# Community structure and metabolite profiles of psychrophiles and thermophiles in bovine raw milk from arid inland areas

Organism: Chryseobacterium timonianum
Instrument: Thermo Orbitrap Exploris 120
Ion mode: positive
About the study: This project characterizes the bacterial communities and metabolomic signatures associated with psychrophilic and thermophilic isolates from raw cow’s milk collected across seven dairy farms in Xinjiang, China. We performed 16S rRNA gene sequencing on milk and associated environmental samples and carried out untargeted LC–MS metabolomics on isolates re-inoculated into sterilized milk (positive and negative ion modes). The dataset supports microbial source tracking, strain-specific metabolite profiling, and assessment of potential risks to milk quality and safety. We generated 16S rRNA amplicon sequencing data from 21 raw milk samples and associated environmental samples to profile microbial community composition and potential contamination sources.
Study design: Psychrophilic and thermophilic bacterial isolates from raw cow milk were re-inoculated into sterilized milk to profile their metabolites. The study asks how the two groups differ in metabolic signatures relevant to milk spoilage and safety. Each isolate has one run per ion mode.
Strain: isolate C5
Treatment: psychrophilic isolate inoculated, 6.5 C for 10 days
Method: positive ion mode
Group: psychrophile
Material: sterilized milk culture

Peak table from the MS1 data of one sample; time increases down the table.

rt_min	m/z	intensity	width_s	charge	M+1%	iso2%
6.44	485.3275	1.4e5	4	-	-	-
6.44	319.2261	1.3e5	5	-	-	-
6.44	277.2170	7.4e4	9	-	-	-
6.44	697.4496	7.2e4	3	-	-	-
6.44	657.6242	6.1e4	4	-	-	-
6.45	562.3540	3.1e5	3	1	39	-
6.45	363.3746	2.8e5	3	-	-	-
6.45	759.5735	1.5e5	32	-	-	-
6.45	407.2231	1.4e5	8	-	-	-
6.45	669.4707	1.1e5	10	-	-	-
6.45	608.4218	9.2e4	3	-	-	-
6.45	817.6535	7.4e4	6	-	-	-
6.45	734.5706	6.5e4	3	-	-	-
6.45	561.3226	1.5e5	6	-	-	-
6.45	272.2309	1.1e5	5	-	-	-
6.45	491.3746	8.5e4	4	-	-	-
6.46	296.2592	4.2e5	5	1	24	-
6.46	421.2025	2.0e5	4	-	-	-
6.46	739.5386	1.5e5	5	-	-	-
6.46	297.2435	1.5e5	7	-	-	-
6.46	402.2289	1.3e5	2	-	-	-
6.46	395.2228	1.8e5	5	-	-	-
6.46	295.1738	1.0e5	1	-	-	-
6.46	430.2601	9.5e4	2	-	-	-
6.46	547.3347	8.8e4	3	-	-	-
6.46	612.5069	7.8e4	3	-	-	-
6.47	386.3276	1.2e5	6	-	-	-
6.47	422.2109	1.1e5	2	-	-	-
6.47	253.2169	9.2e4	7	-	-	-
6.47	803.6337	6.9e4	3	-	-	-
6.47	415.2128	6.5e4	3	-	-	-
6.47	282.1134	1.6e5	2	-	-	-
6.47	953.5436	1.1e5	6	-	-	-
6.47	571.9329	9.1e4	2	-	-	-
6.47	559.3068	7.5e4	2	-	-	-
6.47	475.2988	7.4e4	3	-	-	-
6.47	368.2597	3.2e5	3	1	34	-
6.47	687.5008	2.2e5	11	-	-	-
6.47	325.3224	2.1e5	7	-	-	-
6.47	422.2339	1.8e5	3	-	-	-
